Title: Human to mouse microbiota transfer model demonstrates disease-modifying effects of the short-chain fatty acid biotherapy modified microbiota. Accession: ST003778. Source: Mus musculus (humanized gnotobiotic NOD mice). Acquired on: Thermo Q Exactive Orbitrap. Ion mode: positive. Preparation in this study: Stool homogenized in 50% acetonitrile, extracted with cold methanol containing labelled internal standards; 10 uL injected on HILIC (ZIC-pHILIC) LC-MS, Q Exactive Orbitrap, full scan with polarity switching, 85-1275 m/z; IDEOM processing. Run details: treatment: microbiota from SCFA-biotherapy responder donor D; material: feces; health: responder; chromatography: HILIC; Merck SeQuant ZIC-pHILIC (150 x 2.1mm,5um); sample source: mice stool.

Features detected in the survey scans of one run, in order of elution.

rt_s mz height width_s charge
253 414.2593 1.7e6 34 -
253 429.2060 1.7e6 28 -
253 567.3187 1.7e6 31 -
253 386.2173 1.5e6 24 -
253 423.3214 1.4e6 21 -
253 323.2586 2.9e6 60 1
253 476.3073 2.8e6 17 -
253 482.3605 2.7e6 44 -
253 373.2587 1.6e6 40 -
254 494.3516 1.6e6 41 -
254 464.2417 1.3e6 44 -
254 438.2615 1.2e6 11 -
254 414.3220 1.1e6 40 -
254 416.2163 1.1e6 58 -
255 376.2239 2.3e6 34 -
255 244.1911 1.7e6 30 -
255 370.2599 1.4e6 65 -
255 590.3106 1.3e6 20 -
257 346.2589 5.1e6 39 -
257 319.2271 1.6e6 83 -
257 555.3113 1.4e6 29 -
257 597.3297 1.1e6 21 -
258 494.3220 1.8e6 41 -
258 210.1130 1.5e6 31 -
258 364.2239 1.3e6 35 -
258 415.2906 1.1e6 28 -
259 325.2743 2.8e6 45 -
259 432.2806 2.4e6 15 1
259 680.5191 2.3e6 72 -
259 553.2954 1.8e6 26 -
259 256.2641 1.5e6 63 -
259 362.2107 1.3e6 40 -
259 397.3132 1.1e6 15 -
259 155.1071 1.1e6 35 -
260 335.1633 2.4e6 32 -
260 343.2844 1.9e6 41 -
261 361.2951 2.8e6 31 -
261 307.2636 2.5e6 58 -
261 377.2327 2.3e6 39 -
261 385.2137 1.7e6 23 -
261 358.2972 1.2e6 42 -
261 280.1748 1.1e6 29 -
262 330.2398 2.5e6 27 -
262 333.2067 1.8e6 57 -
262 458.3447 1.7e6 26 -
262 368.2440 1.2e6 27 -
262 429.2692 1.8e6 34 -
262 410.2544 1.7e6 55 -
264 340.2581 1.6e6 54 -
265 471.2824 2.2e6 31 -
266 416.2485 1.3e6 16 -
266 424.2431 1.1e6 9 -
266 391.2673 1.1e6 6 -
267 455.3515 4.7e6 52 -
267 357.2057 1.8e6 55 -
267 505.3752 1.4e6 7 -
267 315.1938 1.4e6 48 -
267 489.2726 1.4e6 35 -
267 506.3528 1.1e6 21 -
267 459.3818 1.1e6 35 -
268 457.3685 5.3e6 48 -
268 471.3468 3.1e6 40 1
268 487.3431 2.1e6 52 -
268 370.2336 1.2e6 28 -
269 473.3629 2.3e6 35 -
269 414.3217 1.5e6 13 -
269 347.2618 1.3e6 59 -
270 430.2800 2.2e6 19 -
270 351.2164 2.1e6 53 -
270 394.2281 1.7e6 49 -
270 339.1937 1.4e6 54 -
270 437.3027 1.4e6 19 -
270 665.2819 1.3e6 16 -
270 289.2536 1.3e6 71 -
270 442.3513 1.3e6 32 -
270 628.4026 1.2e6 12 -
270 405.2644 1.1e6 12 -
270 472.2867 1.1e6 22 -
271 321.1477 3.1e6 14 -
271 442.2830 1.9e6 41 -
271 561.3298 1.4e6 26 -
271 422.2894 1.2e6 31 -
271 943.5290 1.2e6 14 -
271 421.3461 1.1e6 34 -
271 360.2138 1.7e6 28 -
271 342.2398 1.5e6 16 -
271 191.0855 1.4e6 13 -
271 373.2005 1.4e6 38 -
272 357.2640 2.4e6 49 -
272 359.2794 2.3e6 51 -
272 313.1768 2.0e6 48 -
272 491.3737 1.2e6 12 -
272 349.2010 1.2e6 34 -
273 442.2445 1.8e6 37 -
273 431.3189 1.8e6 20 -
273 503.3379 1.3e6 51 -
273 281.1752 1.2e6 53 -
274 227.1284 2.1e6 14 -
274 518.3500 1.5e6 17 -
274 729.3941 1.1e6 17 -
275 375.2743 2.8e6 42 -
275 444.2962 2.4e6 20 -
275 466.3196 2.2e6 13 -
275 114.0915 2.1e6 6 -
275 395.2429 2.0e6 42 -
275 379.3060 1.8e6 16 -
275 343.1878 1.1e6 34 -
275 400.2447 1.1e6 9 -
276 377.2901 2.7e6 23 -
276 413.1751 2.3e6 33 -
276 386.2523 2.0e6 36 -
276 450.2883 1.5e6 6 -
276 338.2084 1.4e6 28 -
276 390.2857 1.2e6 47 -
276 377.1715 1.1e6 8 -
277 416.1708 5.3e6 8 1
277 621.3130 3.1e6 24 -
277 375.2166 2.4e6 45 -
277 306.1343 1.9e6 16 -
277 649.3452 1.1e6 19 -
278 425.3111 3.6e6 27 -
278 473.2138 2.5e6 6 -
278 304.1748 1.8e6 23 -
278 272.1133 1.3e6 5 -
279 402.2854 2.1e6 9 -
279 521.2987 1.8e6 21 -
279 424.2424 1.3e6 22 -
279 450.1759 1.2e6 6 -
280 428.3010 5.5e6 9 1
280 448.2814 2.4e6 14 -
280 599.4023 1.3e6 5 -
280 460.2529 1.1e6 28 -
281 411.2380 3.3e6 35 -
281 446.2750 3.1e6 11 -
281 360.2380 2.8e6 10 -
281 607.3149 2.8e6 7 1
281 450.2953 2.7e6 5 -
281 324.2172 2.6e6 8 -
281 349.2590 2.6e6 8 -
281 460.2912 2.5e6 7 -
281 510.3282 1.9e6 7 -
281 369.2269 1.8e6 40 -
281 404.2647 1.8e6 22 -
281 407.2034 1.8e6 23 -
281 584.3648 1.5e6 5 -
281 372.2396 1.5e6 7 -
281 400.2701 1.4e6 11 -
281 384.2385 1.4e6 8 -
281 462.2684 1.3e6 5 -
281 650.3416 1.2e6 7 -
281 408.2402 1.2e6 14 -
281 504.2900 1.2e6 10 -
281 292.1990 1.1e6 19 -
281 327.2173 5.4e6 10 -
281 393.2274 3.3e6 44 -
281 466.2920 2.9e6 5 -
281 412.2420 2.7e6 38 -
281 402.2495 2.6e6 10 -
281 423.2745 2.3e6 14 -
281 603.3034 2.2e6 52 -
281 331.2485 2.1e6 8 -
281 477.2725 2.1e6 26 -
281 388.1874 1.8e6 10 -
281 404.2107 1.8e6 14 -
281 547.3126 1.8e6 7 -
281 424.2805 1.6e6 56 -
281 434.2559 1.5e6 8 -
281 239.1647 1.4e6 24 -
281 470.2314 1.3e6 14 -
281 472.3270 1.3e6 9 -
281 413.2516 1.2e6 38 -
281 312.2258 1.1e6 13 -
281 610.3300 1.1e6 5 -
282 378.2495 2.6e6 7 -
282 329.2323 2.0e6 16 -
282 484.3041 1.6e6 5 -
282 414.2511 1.5e6 7 -
282 398.2299 1.3e6 14 -
282 400.2338 1.2e6 16 -
282 358.2224 1.2e6 5 -
283 549.2929 4.9e6 7 -
283 586.3453 1.5e6 9 -
283 410.2257 1.3e6 24 -
283 365.2727 1.2e6 5 -
283 195.1233 1.2e6 12 -
283 245.2269 1.1e6 5 -
286 524.2609 1.2e6 20 -
288 441.3731 4.2e6 7 1
288 457.3680 3.9e6 7 1
288 391.2874 3.2e6 12 -
288 455.3521 3.1e6 6 -
288 407.2800 3.0e6 24 -
288 431.2787 1.7e6 10 -
288 487.3424 1.4e6 7 -
289 817.5830 2.6e6 5 1
289 653.4740 2.0e6 5 -
289 350.2076 1.5e6 9 -
289 389.2705 1.4e6 13 -
289 455.2973 1.2e6 5 -
289 325.2742 1.1e6 8 -
